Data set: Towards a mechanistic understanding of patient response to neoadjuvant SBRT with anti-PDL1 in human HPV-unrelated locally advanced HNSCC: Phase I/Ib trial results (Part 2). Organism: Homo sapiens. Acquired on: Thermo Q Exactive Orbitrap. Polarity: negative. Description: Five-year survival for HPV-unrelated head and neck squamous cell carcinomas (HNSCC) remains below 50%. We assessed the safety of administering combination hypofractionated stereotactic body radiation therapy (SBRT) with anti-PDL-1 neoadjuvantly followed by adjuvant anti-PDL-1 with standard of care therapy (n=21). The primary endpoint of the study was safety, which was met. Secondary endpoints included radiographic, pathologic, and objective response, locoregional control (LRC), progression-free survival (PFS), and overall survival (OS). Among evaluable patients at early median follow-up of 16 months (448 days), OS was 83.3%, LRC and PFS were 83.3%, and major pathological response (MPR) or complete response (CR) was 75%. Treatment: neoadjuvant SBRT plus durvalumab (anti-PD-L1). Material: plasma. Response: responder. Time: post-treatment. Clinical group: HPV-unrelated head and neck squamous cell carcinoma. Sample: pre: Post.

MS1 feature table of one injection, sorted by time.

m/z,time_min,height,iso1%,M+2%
131.023,3.10,2.7e4,-,-
169.034,3.10,2.7e4,-,-
188.033,3.10,2.7e4,-,-
175.037,3.10,2.6e4,-,-
211.049,3.10,2.6e4,-,-
192.015,3.10,2.6e4,-,-
180.018,3.10,2.4e4,-,-
92.013,3.10,2.4e4,-,-
125.054,3.10,2.3e4,-,-
104.000,3.10,2.2e4,-,-
251.080,3.10,2.1e4,-,-
120.032,3.10,2.1e4,-,-
253.809,3.10,2.0e4,-,-
139.014,3.10,2.0e4,-,-
100.022,3.10,2.0e4,-,-
301.238,3.10,1.5e5,-,-
136.890,3.10,2.8e4,-,-
417.340,3.10,2.7e4,-,-
145.022,3.10,2.7e4,-,-
217.047,3.10,2.6e4,-,-
170.071,3.10,2.5e4,-,-
189.060,3.10,2.2e4,-,-
200.045,3.10,2.1e4,-,-
265.059,3.10,2.1e4,-,-
172.014,3.10,2.1e4,-,-
262.048,3.10,2.0e4,-,-
367.261,3.11,3.0e4,-,-
325.184,3.11,2.2e4,-,-
182.023,3.11,2.2e4,-,-
136.998,3.11,1.9e4,-,-
114.008,3.13,1.1e5,-,-
198.029,3.13,2.9e4,-,-
172.070,3.13,4.6e4,-,-
213.041,3.13,2.9e4,-,-
91.005,3.13,2.8e4,-,-
166.025,3.13,2.4e4,-,-
226.060,3.13,2.1e4,-,-
611.543,3.14,1.5e5,41,-
327.254,3.14,1.4e5,-,-
377.236,3.14,1.3e5,14,-
317.225,3.14,7.8e4,-,-
319.222,3.14,2.9e4,-,-
117.032,3.14,2.3e4,-,-
170.054,3.14,1.7e4,-,-
127.016,3.14,3.1e4,-,-
214.048,3.14,2.7e4,-,-
268.059,3.14,2.5e4,-,-
277.059,3.14,2.1e4,-,-
170.058,3.14,2.0e4,-,-
256.059,3.14,2.0e4,-,-
840.576,3.16,2.4e4,-,-
203.044,3.16,1.7e4,-,-
158.911,3.16,2.2e4,-,-
802.560,3.17,3.2e4,-,-
114.018,3.17,2.3e4,-,-
127.015,3.17,2.2e4,-,-
104.000,3.17,2.1e4,-,-
818.589,3.19,2.6e4,-,-
844.604,3.19,1.8e4,-,-
266.116,3.20,4.7e4,-,-
243.100,3.20,3.5e4,-,-
268.095,3.20,2.7e4,-,-
155.001,3.20,2.4e4,-,-
214.060,3.20,2.3e4,-,-
200.045,3.20,1.9e4,-,-
253.084,3.23,3.3e4,-,-
166.040,3.23,2.6e4,-,-
98.035,3.24,1.4e5,-,-
149.009,3.24,1.2e5,-,-
237.089,3.24,1.1e5,-,-
123.006,3.24,9.3e4,-,-
170.010,3.24,9.1e4,-,-
173.009,3.24,4.6e4,-,-
519.390,3.24,4.2e4,-,-
226.048,3.24,4.2e4,-,-
224.093,3.24,4.2e4,-,-
137.009,3.24,3.9e4,-,-
109.014,3.24,3.7e4,-,-
247.048,3.24,3.7e4,-,-
192.052,3.24,3.6e4,-,-
228.088,3.24,3.4e4,-,-
204.088,3.24,3.4e4,-,-
151.061,3.24,3.0e4,-,-
168.019,3.24,2.9e4,-,-
197.065,3.24,2.8e4,-,-
136.998,3.24,2.8e4,-,-
214.109,3.24,2.7e4,-,-
279.075,3.24,2.7e4,-,-
215.104,3.24,2.6e4,-,-
236.032,3.24,2.5e4,-,-
238.073,3.24,2.3e4,-,-
146.022,3.24,1.8e5,-,-
82.040,3.24,1.8e5,-,-
123.019,3.24,1.8e5,-,-
111.019,3.24,1.8e5,-,-
165.041,3.24,1.7e5,-,-
79.029,3.24,1.7e5,-,-
148.014,3.24,1.6e5,-,-
114.008,3.24,1.6e5,-,-
105.044,3.24,1.5e5,-,-
